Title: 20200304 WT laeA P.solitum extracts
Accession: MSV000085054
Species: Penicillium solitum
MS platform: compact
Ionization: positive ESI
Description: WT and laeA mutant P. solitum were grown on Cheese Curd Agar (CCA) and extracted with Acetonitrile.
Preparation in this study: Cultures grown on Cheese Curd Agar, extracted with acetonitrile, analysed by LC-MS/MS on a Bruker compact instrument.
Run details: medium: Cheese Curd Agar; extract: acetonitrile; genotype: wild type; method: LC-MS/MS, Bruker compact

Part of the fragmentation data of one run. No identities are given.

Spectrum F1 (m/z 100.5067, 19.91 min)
mz | abundance
98.9838 | 100
95.9518 | 34
97.9294 | 33

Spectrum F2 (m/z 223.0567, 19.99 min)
mz | abundance
97.9694 | 100
113.9650 | 27
209.0127 | 10
116.9725 | 10
118.9436 | 8
191.0030 | 7
100.9308 | 7
141.9608 | 6
115.9795 | 6
127.9782 | 6
95.9726 | 6
98.9693 | 4
131.9737 | 4
126.9667 | 4
207.0301 | 3
96.9743 | 3
96.9382 | 3
128.9538 | 3
128.9372 | 3
111.9684 | 2
117.9789 | 2
135.0452 | 2
145.9904 | 2
191.9985 | 2
137.9633 | 2
114.9619 | 2
211.0114 | 2
99.9346 | 1

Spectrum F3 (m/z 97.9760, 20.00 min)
mz | abundance
95.9527 | 100

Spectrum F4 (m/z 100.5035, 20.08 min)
mz | abundance
98.9832 | 100

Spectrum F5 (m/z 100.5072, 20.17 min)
mz | abundance
98.9826 | 100
95.9518 | 97

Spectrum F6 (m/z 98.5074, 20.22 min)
mz | abundance
98.9945 | 100
98.9577 | 96
97.9505 | 60
98.9373 | 40

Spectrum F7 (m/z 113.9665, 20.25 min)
mz | abundance
98.0077 | 100
99.0069 | 66
105.0168 | 60
108.9614 | 59
100.9425 | 56
107.0114 | 54
96.0792 | 51
98.0264 | 48
100.9559 | 48
110.0262 | 38
102.0125 | 34
104.8643 | 31
97.9726 | 29
104.9705 | 29
112.1108 | 29
100.0061 | 28
100.0259 | 27
111.9714 | 27
97.0824 | 27
95.0229 | 24
101.9562 | 24
99.9598 | 24
106.9643 | 22

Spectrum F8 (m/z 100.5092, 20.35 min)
mz | abundance
98.9806 | 100
98.0614 | 57

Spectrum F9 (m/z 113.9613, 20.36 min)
mz | abundance
108.9625 | 100
100.9623 | 70
96.0813 | 51
99.0030 | 45
113.9641 | 42
98.0097 | 38
105.0158 | 33
96.8922 | 31
106.0178 | 30
107.0103 | 30
109.9411 | 28
109.9702 | 26
104.9620 | 22
102.9458 | 21
103.9465 | 19
97.0635 | 16

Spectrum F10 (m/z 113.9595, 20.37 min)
mz | abundance
98.0074 | 100
99.0051 | 33
113.9630 | 32
100.9425 | 29
100.9591 | 26
96.0101 | 18
96.0792 | 17
107.0158 | 17
108.9657 | 13
104.9617 | 13
95.0490 | 12
105.0186 | 11
112.1157 | 11
